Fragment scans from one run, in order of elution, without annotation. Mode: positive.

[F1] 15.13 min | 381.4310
[149.128,128]|[163.157,180]|[169.220,168]|[171.115,82]|[173.166,125]|[179.118,79]|[181.156,234]|[187.166,91]
[197.164,289]|[199.210,210]|[201.162,87]|[205.144,126]|[215.197,616]|[217.197,74]|[219.051,74]|[225.160,472]
[229.167,89]|[233.177,112]|[243.180,1000]|[261.194,978]|[275.216,344]|[363.217,95]

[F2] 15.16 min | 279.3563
[149.160,430]|[201.189,134]|[205.175,144]|[219.124,1000]|[237.961,21]|[261.271,61]

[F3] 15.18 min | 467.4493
[294.106,218]|[364.216,40]|[378.214,88]|[410.219,463]|[411.241,58]|[421.257,1000]|[422.270,144]|[424.213,718]
[425.214,78]|[449.240,48]

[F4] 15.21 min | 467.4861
[294.144,189]|[295.033,20]|[354.118,21]|[364.199,23]|[368.195,31]|[378.193,92]|[379.214,29]|[407.305,25]
[410.207,443]|[411.201,105]|[421.298,1000]|[422.277,139]|[424.198,606]|[425.213,92]|[449.262,49]

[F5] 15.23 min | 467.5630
[294.111,262]|[295.101,47]|[311.107,21]|[354.153,26]|[364.189,79]|[365.197,22]|[378.236,47]|[379.262,32]
[393.259,24]|[405.277,23]|[410.193,562]|[411.153,76]|[421.303,1000]|[422.339,212]|[424.206,671]|[425.245,149]
[449.245,80]

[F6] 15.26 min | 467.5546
[294.055,166]|[295.129,29]|[295.934,35]|[350.219,24]|[354.118,39]|[378.250,33]|[379.130,25]|[400.161,29]
[403.305,22]|[410.229,418]|[411.191,128]|[421.291,1000]|[422.293,180]|[424.210,560]|[425.218,174]|[449.276,24]
[450.234,41]

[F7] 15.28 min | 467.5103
[266.146,49]|[294.095,249]|[295.086,20]|[308.197,35]|[324.174,33]|[348.169,30]|[350.208,31]|[364.264,43]
[378.226,48]|[379.227,34]|[399.238,37]|[410.171,772]|[411.232,107]|[421.253,1000]|[422.244,214]|[424.223,485]
[425.214,111]|[449.225,55]

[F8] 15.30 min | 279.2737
[149.092,302]|[201.154,146]|[205.123,160]|[219.123,1000]|[220.242,24]|[261.165,29]

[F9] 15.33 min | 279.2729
[149.111,436]|[167.189,45]|[201.121,175]|[205.065,226]|[219.108,1000]|[223.148,54]

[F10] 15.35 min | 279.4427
[149.178,410]|[190.085,22]|[201.046,153]|[201.246,62]|[205.139,236]|[206.179,34]|[219.137,1000]|[223.101,82]
[225.179,42]

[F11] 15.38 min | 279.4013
[149.116,400]|[181.117,25]|[201.089,158]|[204.119,21]|[205.121,262]|[219.112,1000]|[261.179,49]

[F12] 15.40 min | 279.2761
[149.125,442]|[167.169,32]|[201.139,165]|[205.069,298]|[219.136,1000]|[237.237,21]|[261.255,63]

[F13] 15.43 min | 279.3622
[147.148,35]|[149.129,343]|[191.242,33]|[201.173,265]|[205.068,156]|[219.130,1000]

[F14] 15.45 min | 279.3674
[149.149,558]|[190.901,80]|[201.094,27]|[204.117,43]|[205.146,363]|[210.087,23]|[219.115,1000]|[243.158,24]

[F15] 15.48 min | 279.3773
[149.108,767]|[201.117,230]|[205.133,158]|[219.140,1000]|[233.179,36]

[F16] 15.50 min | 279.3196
[149.100,729]|[190.774,73]|[197.117,36]|[201.105,367]|[205.145,337]|[219.098,1000]|[223.220,113]|[225.211,25]
[243.180,51]|[261.112,97]

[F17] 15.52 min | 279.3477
[147.117,42]|[149.120,415]|[191.212,72]|[197.148,23]|[201.118,191]|[205.027,95]|[205.251,46]|[219.122,1000]
[243.273,43]|[261.208,135]

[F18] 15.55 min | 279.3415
[111.148,25]|[149.114,586]|[161.148,31]|[163.180,31]|[191.180,26]|[197.186,25]|[201.148,150]|[205.090,257]
[219.150,1000]|[242.054,40]|[261.252,56]

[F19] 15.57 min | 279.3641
[149.112,389]|[201.179,87]|[205.114,186]|[219.132,1000]|[261.330,54]

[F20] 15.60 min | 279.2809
[149.092,449]|[173.117,35]|[187.086,20]|[191.086,22]|[201.112,175]|[204.804,22]|[205.119,101]|[219.152,1000]
[226.151,43]

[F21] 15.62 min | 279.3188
[149.132,535]|[201.087,151]|[205.122,186]|[219.146,1000]|[261.211,21]

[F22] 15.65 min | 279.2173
[149.129,522]|[179.211,100]|[191.167,20]|[201.084,183]|[204.821,122]|[205.057,199]|[219.119,1000]|[223.153,98]
[246.993,40]

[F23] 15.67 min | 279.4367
[149.087,497]|[201.119,229]|[205.125,416]|[219.144,1000]|[220.148,22]|[223.121,35]|[233.273,34]|[241.086,34]

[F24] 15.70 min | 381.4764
[155.148,69]|[161.186,146]|[163.176,97]|[169.164,178]|[179.208,89]|[181.231,200]|[184.152,126]|[197.201,522]
[199.158,161]|[201.183,212]|[215.164,751]|[219.188,185]|[225.160,447]|[229.146,86]|[233.149,84]|[243.170,1000]
[247.198,79]|[261.172,959]|[275.232,532]|[279.176,165]|[293.132,126]|[363.303,140]

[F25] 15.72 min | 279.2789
[149.123,288]|[201.118,129]|[205.081,189]|[215.211,36]|[219.153,1000]|[223.201,37]

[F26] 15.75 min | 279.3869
[149.107,495]|[187.242,55]|[192.992,99]|[201.166,177]|[205.095,268]|[219.119,1000]

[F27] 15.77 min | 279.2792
[149.122,502]|[171.117,22]|[173.117,39]|[201.086,164]|[205.105,253]|[219.136,1000]|[243.118,29]|[247.242,52]
[261.242,44]

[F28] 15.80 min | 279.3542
[149.079,332]|[167.148,33]|[173.134,77]|[201.109,238]|[205.124,377]|[215.148,65]|[219.179,1000]|[261.178,29]

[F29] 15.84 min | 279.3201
[149.112,485]|[199.220,26]|[201.186,162]|[204.797,53]|[205.112,176]|[219.149,1000]|[233.273,36]|[243.293,50]
[261.190,30]

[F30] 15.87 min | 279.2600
[149.140,237]|[167.055,26]|[201.104,146]|[205.045,95]|[219.111,1000]

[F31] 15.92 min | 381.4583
[155.183,122]|[161.131,92]|[165.167,78]|[169.221,116]|[171.201,190]|[173.201,84]|[179.194,102]|[181.183,400]
[187.169,100]|[197.187,355]|[199.212,86]|[201.150,289]|[205.194,90]|[215.191,638]|[217.126,87]|[225.196,317]
[243.162,1000]|[247.154,91]|[261.223,958]|[275.177,327]|[293.272,180]|[331.281,75]

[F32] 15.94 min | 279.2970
[149.090,272]|[173.179,25]|[201.169,172]|[205.112,225]|[219.100,1000]|[223.273,21]|[237.211,73]

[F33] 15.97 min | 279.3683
[149.100,343]|[167.116,38]|[173.179,55]|[201.098,69]|[205.195,129]|[215.148,27]|[219.135,1000]|[243.117,49]
[261.180,37]

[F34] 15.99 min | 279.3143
[149.123,771]|[167.148,47]|[201.113,229]|[205.182,232]|[219.143,1000]|[222.242,26]|[223.148,24]|[233.211,24]
[242.211,51]|[255.992,58]

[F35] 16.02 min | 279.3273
[147.180,31]|[149.106,577]|[191.086,34]|[201.115,101]|[205.215,176]|[219.143,1000]|[222.149,112]|[223.211,24]
[261.321,85]

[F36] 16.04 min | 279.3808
[149.124,255]|[201.139,139]|[204.870,49]|[205.120,164]|[206.149,24]|[215.179,35]|[219.123,1000]|[233.213,69]
[237.148,27]

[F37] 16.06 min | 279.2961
[134.179,50]|[149.100,576]|[165.117,24]|[191.210,55]|[201.104,190]|[205.116,149]|[207.242,35]|[219.123,1000]
[261.148,49]

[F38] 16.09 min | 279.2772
[149.091,316]|[197.054,21]|[201.124,94]|[205.114,120]|[219.134,1000]|[261.207,38]

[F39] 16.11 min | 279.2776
[149.086,206]|[167.054,23]|[201.166,161]|[205.133,193]|[219.160,1000]|[260.242,37]

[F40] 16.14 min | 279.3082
[113.148,39]|[149.108,619]|[167.024,31]|[191.055,23]|[201.128,315]|[205.113,362]|[215.148,30]|[219.105,1000]
[231.086,24]|[250.117,52]|[255.961,20]

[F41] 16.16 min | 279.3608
[149.132,403]|[183.180,59]|[191.117,58]|[201.075,257]|[205.142,520]|[219.118,1000]|[220.054,30]|[223.169,71]
[250.961,61]|[261.023,20]

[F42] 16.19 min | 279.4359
[147.177,45]|[149.142,358]|[201.186,172]|[205.160,101]|[215.273,30]|[219.110,1000]

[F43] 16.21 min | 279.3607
[149.161,425]|[167.158,25]|[190.961,24]|[201.142,228]|[205.064,150]|[219.142,1000]|[261.220,31]

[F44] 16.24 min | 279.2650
[149.126,256]|[201.117,214]|[204.997,78]|[205.225,111]|[219.155,1000]

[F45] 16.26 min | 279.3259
[149.104,338]|[167.179,22]|[201.131,172]|[205.079,146]|[219.126,1000]|[243.273,28]

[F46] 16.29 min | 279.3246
[149.139,331]|[150.055,34]|[201.163,168]|[205.183,141]|[215.225,32]|[219.138,1000]|[221.117,23]|[263.969,41]

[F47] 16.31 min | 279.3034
[149.120,310]|[173.148,23]|[201.147,102]|[205.006,130]|[205.188,69]|[219.136,1000]|[223.054,20]|[261.170,24]

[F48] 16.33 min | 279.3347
[113.148,23]|[149.109,616]|[171.085,32]|[173.180,48]|[201.138,217]|[204.179,39]|[205.106,159]|[219.112,1000]
[220.179,29]|[223.179,44]|[243.256,26]|[244.023,22]|[261.179,34]

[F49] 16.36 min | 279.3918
[149.114,306]|[201.126,195]|[204.763,36]|[205.209,181]|[219.123,1000]|[243.273,22]|[261.304,30]

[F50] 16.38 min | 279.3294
[149.104,467]|[201.202,127]|[205.124,231]|[219.123,1000]|[261.174,35]|[263.273,35]|[277.023,39]

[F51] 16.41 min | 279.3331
[149.130,269]|[191.179,40]|[197.180,30]|[201.144,206]|[204.823,24]|[205.103,141]|[218.826,44]|[219.159,1000]
[235.242,31]

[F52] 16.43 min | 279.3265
[149.108,345]|[201.041,147]|[205.124,258]|[219.124,1000]|[223.117,22]|[243.169,40]

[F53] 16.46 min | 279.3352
[139.148,26]|[149.089,378]|[161.180,35]|[165.117,23]|[173.117,24]|[201.074,94]|[204.779,56]|[205.217,237]
[215.180,23]|[219.158,1000]|[237.117,67]|[238.054,65]|[243.236,21]|[261.164,48]

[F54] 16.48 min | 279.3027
[149.129,397]|[201.099,147]|[205.121,118]|[219.143,1000]|[220.148,30]|[223.145,34]|[243.231,29]|[260.179,33]
[261.265,118]

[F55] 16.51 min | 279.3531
[149.084,663]|[201.118,213]|[204.777,29]|[205.230,128]|[219.114,1000]|[220.117,35]|[223.148,31]|[232.930,29]
[238.961,27]|[243.255,47]|[261.193,127]

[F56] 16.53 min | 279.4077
[149.102,250]|[165.210,21]|[197.211,20]|[201.134,228]|[204.927,130]|[205.160,147]|[219.128,1000]

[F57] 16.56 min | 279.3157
[149.106,411]|[201.083,207]|[205.154,168]|[215.185,52]|[219.113,1000]|[242.210,21]|[261.175,41]

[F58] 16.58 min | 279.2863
[149.076,309]|[191.117,21]|[197.242,27]|[201.106,278]|[205.147,150]|[219.110,1000]|[221.023,44]

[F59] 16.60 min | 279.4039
[149.112,228]|[201.176,120]|[204.898,23]|[206.993,39]|[219.116,1000]|[233.054,42]

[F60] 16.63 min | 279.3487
[149.119,402]|[167.117,22]|[177.211,35]|[201.113,55]|[205.128,130]|[219.101,1000]|[226.961,27]|[236.179,33]

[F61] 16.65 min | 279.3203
[149.139,504]|[201.106,88]|[204.088,27]|[205.113,183]|[219.136,1000]|[223.122,50]|[261.314,98]

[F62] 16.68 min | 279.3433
[149.091,711]|[155.961,32]|[171.180,49]|[173.211,47]|[201.127,388]|[205.093,202]|[219.083,1000]|[237.930,35]
[247.086,77]

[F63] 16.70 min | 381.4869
[151.152,84]|[163.169,135]|[169.189,169]|[171.160,93]|[173.198,113]|[181.192,283]|[184.206,78]|[187.172,105]
[197.217,398]|[199.159,323]|[201.163,157]|[205.201,110]|[215.159,551]|[217.233,82]|[225.142,353]|[229.228,114]
[243.156,1000]|[257.271,82]|[261.148,723]|[275.176,301]|[279.254,127]|[293.191,91]

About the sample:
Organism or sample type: Chlosyne lacinia
Preparation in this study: Freeze-dried samples extracted with MeOH:H2O 7:3 with hydrocortisone internal standard; C18 column, water/acetonitrile with 0.1% formic acid gradient; Bruker amaZon SL ion trap, positive mode.
Extract: methanol:water 7:3
Material: larvae
Method: positive mode, ion trap
Data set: C.lacinia e T. diversifolia
Repository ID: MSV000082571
